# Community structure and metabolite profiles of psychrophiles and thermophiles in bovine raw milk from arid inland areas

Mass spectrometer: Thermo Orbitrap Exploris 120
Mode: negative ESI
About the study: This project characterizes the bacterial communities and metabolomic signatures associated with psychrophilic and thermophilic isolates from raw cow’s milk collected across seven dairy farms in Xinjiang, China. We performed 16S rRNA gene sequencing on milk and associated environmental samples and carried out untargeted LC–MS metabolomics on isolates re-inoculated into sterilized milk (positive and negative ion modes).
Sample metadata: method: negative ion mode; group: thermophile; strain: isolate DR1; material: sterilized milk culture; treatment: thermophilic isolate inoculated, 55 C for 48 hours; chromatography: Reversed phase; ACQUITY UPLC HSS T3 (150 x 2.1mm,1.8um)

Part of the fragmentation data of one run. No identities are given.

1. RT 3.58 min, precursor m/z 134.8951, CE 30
{"mass": [52.9453, 66.9165, 92.0257, 134.8952],
 "int": [66, 69, 123, 10000]}

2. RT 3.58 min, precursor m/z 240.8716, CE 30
{"mass": [91.9264, 234.8079, 239.1838, 240.8723],
 "int": [2306, 1685, 1442, 10000]}

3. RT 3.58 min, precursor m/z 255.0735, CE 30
{"mass": [56.9574, 68.9682, 83.9466],
 "int": [9097, 10000, 8898]}

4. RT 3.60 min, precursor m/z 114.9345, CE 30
{"mass": [47.3720, 60.6490, 99.2476, 100.7518, 102.9886, 114.9345],
 "int": [922, 812, 769, 809, 878, 10000]}

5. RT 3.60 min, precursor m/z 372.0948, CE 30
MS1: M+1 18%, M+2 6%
{"mass": [60.5012, 65.6599, 89.1312, 95.1499, 132.6987, 158.4829, 164.0358],
 "int": [7295, 7656, 10000, 7212, 9121, 8311, 9507]}

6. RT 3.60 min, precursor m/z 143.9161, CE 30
{"mass": [71.0144, 99.9262, 100.0771, 100.9263, 143.9161],
 "int": [122, 10000, 113, 261, 2769]}

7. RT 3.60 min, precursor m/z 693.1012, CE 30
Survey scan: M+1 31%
{"mass": [76.9881, 82.8786, 108.0841, 203.2424, 400.2581, 437.0226, 527.0535, 601.0884],
 "int": [1954, 1755, 1691, 1809, 1951, 4958, 6270, 10000]}

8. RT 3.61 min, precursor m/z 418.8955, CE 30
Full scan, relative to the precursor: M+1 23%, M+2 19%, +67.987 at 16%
{"mass": [79.3349, 80.5193, 97.1472, 162.7521, 174.9568, 257.9337, 335.2806],
 "int": [4131, 2932, 2830, 2947, 10000, 2900, 2966]}

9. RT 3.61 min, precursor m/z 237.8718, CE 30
{"mass": [61.6283, 64.2219, 91.8903, 237.8731],
 "int": [3257, 3027, 3044, 10000]}

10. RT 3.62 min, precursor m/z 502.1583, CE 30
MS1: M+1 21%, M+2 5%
{"mass": [101.0254, 117.1249, 163.0624, 194.0464, 205.0722, 382.1169, 394.6557, 502.1613],
 "int": [1223, 1052, 1194, 10000, 2374, 2581, 1111, 5615]}

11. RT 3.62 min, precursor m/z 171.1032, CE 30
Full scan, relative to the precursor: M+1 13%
{"mass": [78.2572, 171.1043],
 "int": [6841, 10000]}

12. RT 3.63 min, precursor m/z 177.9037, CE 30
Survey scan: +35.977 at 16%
{"mass": [49.1056, 52.2263, 55.1377, 64.8393, 79.1921, 99.0222, 102.4596, 125.0717, 177.9044],
 "int": [6572, 6616, 6855, 7056, 8174, 6177, 6274, 7324, 10000]}

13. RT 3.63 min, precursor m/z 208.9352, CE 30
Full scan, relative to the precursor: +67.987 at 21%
{"mass": [51.0236, 79.8829, 123.0970, 156.8773],
 "int": [7520, 7163, 8892, 10000]}

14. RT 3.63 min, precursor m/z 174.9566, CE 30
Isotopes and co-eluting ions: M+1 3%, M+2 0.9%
{"mass": [44.9984, 86.0334, 112.0487, 118.9667, 130.0595, 146.9617, 174.9567],
 "int": [2214, 104, 255, 849, 221, 10000, 789]}

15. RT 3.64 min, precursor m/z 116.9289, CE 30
{"mass": [73.0299, 99.9261, 116.9290],
 "int": [153, 201, 10000]}

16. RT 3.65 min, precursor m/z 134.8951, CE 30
{"mass": [40.0291, 45.9246, 56.0307, 92.0256, 134.8952],
 "int": [69, 61, 67, 72, 10000]}

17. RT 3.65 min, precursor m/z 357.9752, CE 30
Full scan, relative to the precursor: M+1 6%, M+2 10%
{"mass": [72.8995, 164.0357, 179.7871, 252.0578],
 "int": [4944, 10000, 4836, 4944]}

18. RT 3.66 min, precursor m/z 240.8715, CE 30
{"mass": [51.7599, 51.8136, 66.4273, 80.6903, 96.1493, 200.4789, 222.8604, 240.8704],
 "int": [1794, 1750, 1709, 1808, 2142, 1912, 2273, 10000]}

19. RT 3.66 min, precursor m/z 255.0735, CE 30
{"mass": [62.1327, 95.0139, 237.1473],
 "int": [8170, 9294, 10000]}

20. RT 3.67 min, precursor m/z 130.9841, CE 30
{"mass": [46.5779, 61.4356, 61.9695, 79.2770, 96.5751, 102.9892],
 "int": [6166, 7734, 7992, 7602, 7461, 10000]}

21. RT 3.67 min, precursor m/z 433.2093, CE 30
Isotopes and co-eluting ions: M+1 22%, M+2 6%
{"mass": [103.0358, 177.0233, 251.7941, 285.1930, 421.7228],
 "int": [8765, 8921, 8882, 9771, 10000]}

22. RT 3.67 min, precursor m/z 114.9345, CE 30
{"mass": [82.1025, 102.9897, 114.9346],
 "int": [663, 879, 10000]}

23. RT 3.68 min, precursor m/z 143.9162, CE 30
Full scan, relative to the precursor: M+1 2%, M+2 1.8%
{"mass": [46.9460, 62.9468, 99.9262, 143.9164],
 "int": [483, 464, 10000, 2856]}

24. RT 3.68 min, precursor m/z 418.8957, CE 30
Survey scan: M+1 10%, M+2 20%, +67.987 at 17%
{"mass": [61.4119, 90.5178, 174.9569, 212.1640],
 "int": [2335, 2642, 10000, 2947]}

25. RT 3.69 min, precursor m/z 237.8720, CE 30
{"mass": [237.8722],
 "int": [10000]}

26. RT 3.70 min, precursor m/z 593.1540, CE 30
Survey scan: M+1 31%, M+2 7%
{"mass": [110.9635, 311.0578, 431.1001, 473.1099, 493.6662, 503.1168, 593.1492],
 "int": [1023, 2739, 2905, 1589, 1043, 1294, 10000]}

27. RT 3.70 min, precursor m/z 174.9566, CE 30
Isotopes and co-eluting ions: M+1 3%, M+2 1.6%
{"mass": [44.9984, 111.0459, 112.0488, 118.9668, 130.0597, 146.9618, 174.9566],
 "int": [1882, 104, 209, 820, 235, 10000, 815]}

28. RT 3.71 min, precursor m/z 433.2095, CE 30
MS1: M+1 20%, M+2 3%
{"mass": [98.9039, 143.1818, 146.0458, 174.9572],
 "int": [7007, 8516, 7070, 10000]}

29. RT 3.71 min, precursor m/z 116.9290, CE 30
{"mass": [73.0298, 99.9262, 116.9290],
 "int": [162, 217, 10000]}

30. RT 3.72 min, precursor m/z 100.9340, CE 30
{"mass": [44.9595, 57.0348, 59.0141, 73.0298, 100.9341],
 "int": [907, 2473, 2959, 5620, 10000]}
